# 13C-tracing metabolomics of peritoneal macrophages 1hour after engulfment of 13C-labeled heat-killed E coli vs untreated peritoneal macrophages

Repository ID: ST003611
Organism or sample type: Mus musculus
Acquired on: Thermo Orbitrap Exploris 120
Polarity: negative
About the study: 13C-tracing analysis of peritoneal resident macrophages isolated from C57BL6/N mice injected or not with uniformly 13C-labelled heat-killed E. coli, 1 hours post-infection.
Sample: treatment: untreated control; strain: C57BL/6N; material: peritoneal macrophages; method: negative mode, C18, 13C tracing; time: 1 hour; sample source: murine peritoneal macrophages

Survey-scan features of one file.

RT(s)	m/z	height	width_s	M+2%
171	235.112	9.3e4	2	-
171	869.610	9.1e4	2	-
171	473.402	8.4e4	4	-
171	269.249	2.8e5	3	-
171	353.138	1.1e5	7	-
171	514.359	1.0e5	3	-
171	339.291	9.7e4	3	-
171	332.676	7.9e4	2	-
171	293.080	1.2e5	5	-
171	405.304	1.1e5	4	-
171	311.296	9.9e4	1	-
171	341.270	9.9e4	3	-
171	293.179	6.2e5	77	-
171	83.025	3.3e5	2	-
171	79.957	2.5e5	3	-
171	791.522	1.3e5	4	-
171	196.843	1.3e5	4	-
171	155.866	1.2e5	16	-
171	269.103	1.2e5	2	-
171	185.155	1.1e5	7	-
171	134.897	1.1e5	2	-
171	175.874	9.3e4	1	-
171	599.544	8.5e4	1	-
172	327.254	3.6e5	2	-
172	425.364	2.6e5	2	-
172	215.056	1.7e5	14	-
172	389.340	1.6e5	3	-
172	178.067	1.4e5	24	-
172	291.145	9.2e4	1	-
172	73.029	8.2e4	2	-
172	212.979	1.2e5	6	-
172	183.066	1.1e5	9	-
172	395.293	1.1e5	5	-
172	817.579	9.8e4	4	-
172	130.059	9.6e4	4	-
172	114.020	1.4e5	2	-
172	417.314	1.3e5	2	-
172	235.137	1.1e5	10	-
172	381.168	1.0e5	1	-
172	341.180	7.4e4	2	-
172	381.338	6.9e5	3	-
172	365.249	1.7e5	4	-
172	369.267	1.4e5	6	-
172	116.933	1.2e5	6	-
172	597.368	9.5e4	3	-
172	315.181	9.5e4	1	-
172	239.093	8.7e4	2	-
172	297.148	8.5e4	3	-
173	267.233	6.2e5	4	-
173	79.957	3.2e5	1	-
173	323.169	2.0e5	49	-
173	505.375	1.5e5	19	-
173	98.025	1.3e5	20	-
173	125.061	1.3e5	8	-
173	289.129	1.1e5	3	-
173	197.082	9.3e4	3	-
173	331.176	8.7e4	5	-
173	126.936	2.2e5	15	-
173	328.184	1.5e5	26	-
173	367.216	1.0e5	3	-
173	405.286	9.0e4	2	-
173	155.035	7.8e4	3	-
173	129.019	7.6e5	12	-
173	804.576	1.3e5	6	-
173	585.360	1.2e5	9	-
173	137.987	1.0e5	2	-
173	285.134	9.6e4	4	-
173	248.973	9.3e4	5	-
173	146.035	9.1e4	2	-
173	423.179	8.5e4	3	-
174	79.957	2.5e5	1	-
174	465.431	1.6e5	4	-
174	390.329	1.4e5	2	-
174	268.236	1.2e5	5	-
174	720.497	1.2e5	5	-
174	255.124	1.2e5	2	-
174	83.050	9.7e4	4	-
174	794.547	9.4e4	10	-
174	143.108	9.2e4	3	-
174	192.083	1.1e5	2	-
174	116.972	1.1e5	2	-
174	213.186	1.1e5	3	-
174	65.014	1.0e5	15	-
174	271.192	9.7e4	1	-
174	755.655	9.5e4	3	-
174	112.015	8.0e4	3	-
174	447.351	7.8e4	4	-
174	767.543	5.0e5	40	-
174	538.388	1.9e5	31	-
174	597.529	1.8e5	5	-
174	112.999	1.4e5	3	-
174	787.532	1.1e5	4	-
174	409.163	9.1e4	3	-
174	357.192	8.9e4	5	-
174	459.327	7.2e4	5	-
174	847.625	1.2e5	5	-
174	501.434	1.1e5	3	-
174	283.119	9.2e4	3	-
174	134.866	7.2e4	2	-
175	389.340	1.1e5	3	-
175	315.181	1.0e5	4	-
175	305.216	1.0e5	5	-
175	331.140	8.9e4	4	-
175	365.249	1.8e5	2	-
175	305.249	1.5e5	2	-
175	135.042	1.1e5	7	-
175	389.275	1.1e5	4	-
175	289.129	1.0e5	5	-
175	158.054	7.6e4	1	-
175	389.348	7.1e4	2	-
175	189.040	1.1e5	3	-
175	287.150	1.0e5	6	-
175	211.098	9.6e4	2	-
175	239.060	9.5e4	5	-
175	466.310	9.5e4	6	-
175	821.567	9.1e4	2	-
175	307.095	8.5e4	3	-
175	116.035	7.2e4	3	-
175	389.288	2.6e5	9	-
175	633.459	1.9e5	8	-
175	397.333	1.3e5	4	-
175	369.301	1.2e5	3	-
175	450.297	1.2e5	1	-
175	240.081	1.0e5	9	-
175	293.080	7.6e4	2	-
176	331.264	1.8e5	2	-
176	715.492	1.2e5	9	-
176	100.934	9.0e4	4	-
176	79.957	2.9e5	4	-
176	145.087	1.2e5	5	-
176	365.138	1.2e5	8	-
176	688.581	1.1e5	2	-
176	325.167	1.0e5	5	-
176	527.254	9.6e4	4	-
176	365.249	1.6e5	7	-
176	706.571	1.0e5	3	-
176	285.083	9.6e4	3	-
176	185.155	9.3e4	2	-
177	351.203	1.7e5	11	-
177	134.865	1.4e5	15	-
177	134.897	9.8e4	5	-
177	393.169	8.3e4	3	-
177	403.264	1.5e5	2	-
177	399.252	1.1e5	6	-
177	203.093	1.1e5	3	-
177	152.002	1.1e5	4	-
177	390.329	1.0e5	2	-
177	127.001	7.0e4	1	-
177	312.823	8.3e4	2	-
177	373.187	7.1e4	5	-
177	673.482	1.0e5	2	-
177	342.199	9.6e4	2	-
177	241.144	7.7e4	4	-
177	295.137	7.3e4	3	-
178	862.553	2.3e5	5	-
178	445.336	1.7e5	8	-
178	755.527	1.2e5	5	-
178	804.612	1.2e5	14	-
178	369.267	1.8e5	11	-
178	366.222	1.5e5	10	-
178	330.292	1.4e5	4	-
178	547.422	1.2e5	5	-
178	353.137	1.2e5	4	-
178	215.129	1.0e5	10	-
178	370.262	8.7e4	2	-
178	143.108	7.9e4	1	-
178	367.254	7.8e4	1	-
178	312.166	7.5e4	3	-
178	450.297	7.5e4	2	-
178	341.270	4.7e5	2	-
178	389.282	1.4e5	2	-
178	389.340	1.0e5	2	-
178	283.137	8.4e4	4	-
178	335.127	7.8e4	3	-
178	294.183	1.1e5	11	-
178	761.534	9.5e4	5	-
178	842.591	9.1e4	2	-
178	283.119	8.5e4	3	-
179	861.550	4.1e5	6	-
179	301.166	1.0e5	3	-
179	761.561	8.3e4	3	-
179	255.237	8.0e4	3	-
179	331.176	7.8e4	1	-
179	299.259	7.5e4	3	-
179	203.056	1.4e5	8	-
179	111.929	1.1e5	5	-
179	341.137	1.1e5	5	-
179	99.009	9.1e4	1	-
179	302.073	8.9e4	1	-
179	199.134	8.8e4	4	-
179	868.607	1.1e5	4	-
179	134.897	1.0e5	2	-
179	641.573	9.3e4	4	-
179	755.655	8.5e4	3	-
179	155.035	8.3e4	4	-
179	499.364	7.3e4	1	-
179	306.201	1.2e5	11	-
179	603.448	9.1e4	4	-
179	785.509	8.5e4	2	-
179	345.155	8.3e4	3	-
180	536.407	1.5e5	2	-
180	369.269	1.5e5	3	-
180	369.301	8.3e4	3	-
180	311.296	8.4e5	3	-
180	171.103	6.1e5	4	-
180	405.305	1.3e5	6	-
180	749.494	1.0e5	2	-
180	390.296	9.9e4	1	-
180	73.029	8.9e4	3	-
180	641.591	1.7e5	2	-
180	765.527	1.2e5	2	-
180	514.359	1.1e5	3	-
180	367.216	1.1e5	6	-
180	222.125	1.1e5	11	-
180	203.092	9.8e4	2	-
180	595.372	9.7e4	3	-
180	83.050	8.9e4	5	-
181	677.449	1.3e5	8	-
181	332.676	8.7e4	3	-
181	182.009	7.1e4	2	-
181	126.965	8.3e5	4	-
181	339.327	4.8e5	5	-
181	724.520	3.0e5	6	-
181	242.176	2.7e5	4	-
181	401.141	1.0e5	1	-
181	512.290	1.5e5	39	-
182	369.259	3.1e5	4	-
182	148.953	2.0e5	45	-
182	337.311	1.9e5	2	-
182	279.164	1.6e5	5	-
182	325.167	1.4e5	3	-
182	160.937	1.3e5	21	-
182	185.075	1.2e5	8	-
182	821.566	1.2e5	2	-
182	137.987	1.2e5	1	-
182	313.129	8.9e4	4	-
182	65.170	5.9e5	2	-
182	337.236	5.9e5	3	-
182	561.438	4.3e5	4	-
182	588.528	3.6e5	2	-
182	571.326	3.3e5	3	-
182	789.592	2.9e5	2	-
182	79.957	2.8e5	6	-
182	341.137	2.7e5	2	-
182	443.259	2.6e5	2	-
182	429.213	2.6e5	2	-
182	110.976	2.5e5	28	-
182	393.296	2.4e5	31	-
182	313.192	2.4e5	3	-
182	238.092	2.1e5	12	-
182	249.078	2.1e5	5	-
182	661.526	1.9e5	1	-
182	399.252	1.6e5	7	-
182	393.169	1.5e5	2	-
182	397.163	1.4e5	9	-
182	295.095	1.4e5	2	-
182	442.266	1.3e5	13	-
182	367.153	1.1e5	2	-
182	258.240	1.1e5	2	-
182	162.914	1.1e5	1	-
182	80.280	1.0e5	15	-
182	295.138	9.6e4	4	-
182	614.358	6.9e5	60	-
182	485.271	6.4e5	48	49
182	355.158	4.9e5	1	-
182	533.455	4.5e5	2	-
182	256.227	3.9e5	2	-
182	807.602	2.9e5	2	-
182	315.254	2.4e5	3	-
182	656.458	2.1e5	2	-
182	563.249	1.7e5	3	-
182	353.137	1.7e5	7	-
182	114.020	1.6e5	22	-
182	347.094	1.5e5	2	-
182	189.040	1.4e5	3	-
182	321.211	1.4e5	5	-
182	297.148	1.3e5	12	-
182	647.306	1.3e5	1	-
182	276.058	1.3e5	4	-
182	335.127	1.2e5	2	-
182	307.096	1.2e5	21	-
182	285.134	1.1e5	3	-
182	340.210	1.1e5	2	-
182	309.111	1.1e5	6	-
182	271.192	1.0e5	8	-
182	738.542	1.0e5	2	-
182	329.161	1.0e5	12	-
182	146.383	9.9e4	2	-
182	91.317	9.6e4	21	-
182	200.986	9.6e4	4	-
182	81.070	9.4e4	2	-
182	342.173	8.9e4	3	-
182	82.281	8.8e4	3	-
182	301.238	7.4e5	2	-
182	897.813	3.3e5	3	-
182	133.992	2.8e5	43	-
182	199.061	2.3e5	3	-
182	128.010	2.1e5	5	-
182	136.893	2.1e5	3	-
182	446.171	1.9e5	29	-
182	663.506	1.8e5	2	-
182	669.299	1.8e5	5	-
182	317.251	1.7e5	1	-
182	235.112	1.6e5	5	-
182	731.436	1.3e5	11	-
182	673.481	9.4e4	7	-
183	180.034	7.2e5	31	-
183	596.348	3.4e5	21	-
183	513.355	3.2e5	9	-
183	562.440	2.2e5	3	-
183	557.497	2.0e5	3	-
183	276.054	1.3e5	1	-
183	174.049	1.3e5	6	-
183	367.254	1.3e5	6	-
183	381.132	1.3e5	3	-
183	224.866	8.6e4	3	-
183	327.145	7.4e4	2	-
183	418.344	3.8e5	4	-
183	714.508	2.2e5	4	-
183	515.282	2.1e5	3	-
183	481.331	1.8e5	10	-
183	409.163	1.5e5	6	-
183	344.175	1.1e5	5	-
183	125.061	1.1e5	15	-
183	130.957	1.4e5	4	-
183	411.179	1.2e5	2	-
183	420.152	9.3e4	3	-
184	129.019	7.4e5	13	-
184	468.282	1.7e5	12	-
184	340.330	1.3e5	5	-
184	203.092	1.1e5	3	-
184	487.346	7.0e4	3	-
184	389.292	4.9e5	11	-
184	122.976	1.3e5	18	-
184	212.979	1.3e5	33	-
184	743.523	1.1e5	16	-
184	777.563	1.1e5	4	-
184	767.522	9.3e4	1	-
184	341.270	9.1e4	2	-
184	68.996	8.4e5	81	-
184	401.319	1.8e5	4	-
184	887.565	1.5e5	8	-
184	551.363	1.5e5	4	-
184	160.937	1.5e5	7	-
184	715.512	1.0e5	2	-
184	741.507	9.6e4	12	-
184	287.150	8.3e4	6	-
185	377.237	6.3e5	2	-
185	755.640	2.9e5	2	-
185	317.225	2.6e5	2	-
185	695.638	2.1e5	4	-
185	443.356	1.6e5	1	-
185	792.576	1.1e5	17	-
185	249.083	1.0e5	2	-
185	521.334	9.9e4	1	-
185	98.025	9.7e4	17	-
185	342.199	9.5e4	4	-
185	239.060	9.3e4	2	-
185	236.100	8.0e4	2	-
185	155.035	7.8e4	2	-
185	275.114	1.4e5	4	-
185	761.534	9.2e4	3	-
185	97.328	2.1e5	1	-
185	235.137	1.2e5	5	-
185	182.010	1.1e5	7	-
185	134.897	1.1e5	3	-
185	539.326	1.1e5	4	-
185	389.282	9.8e4	3	-
185	845.611	9.3e4	3	-
185	810.529	1.3e5	14	-
185	393.169	1.3e5	8	-
185	203.056	1.2e5	5	-
185	291.145	8.1e4	2	-
185	327.164	7.8e4	2	-
185	868.688	7.4e4	3	-
186	100.934	8.2e4	3	-
186	96.009	8.5e4	5	-
186	183.103	8.1e4	2	-
186	369.132	7.6e4	1	-
186	819.596	1.7e5	1	-
186	294.183	1.2e5	4	-
186	305.216	1.0e5	8	-
186	329.124	8.1e4	3	-
186	767.522	7.2e4	1	-
187	389.326	5.3e5	16	-
187	655.456	3.9e5	43	-
187	79.957	2.5e5	3	-
187	97.328	2.3e5	3	-
187	534.354	2.0e5	18	-
187	585.360	1.8e5	11	-
187	369.267	1.7e5	6	-
187	536.405	1.5e5	7	-
187	793.558	1.2e5	6	-
187	473.367	1.1e5	5	-
187	819.496	8.9e4	2	-
187	271.082	8.0e4	3	-
187	688.581	7.2e4	1	-
187	130.059	7.0e4	2	-
187	389.331	1.8e5	21	-
187	547.422	1.3e5	18	-
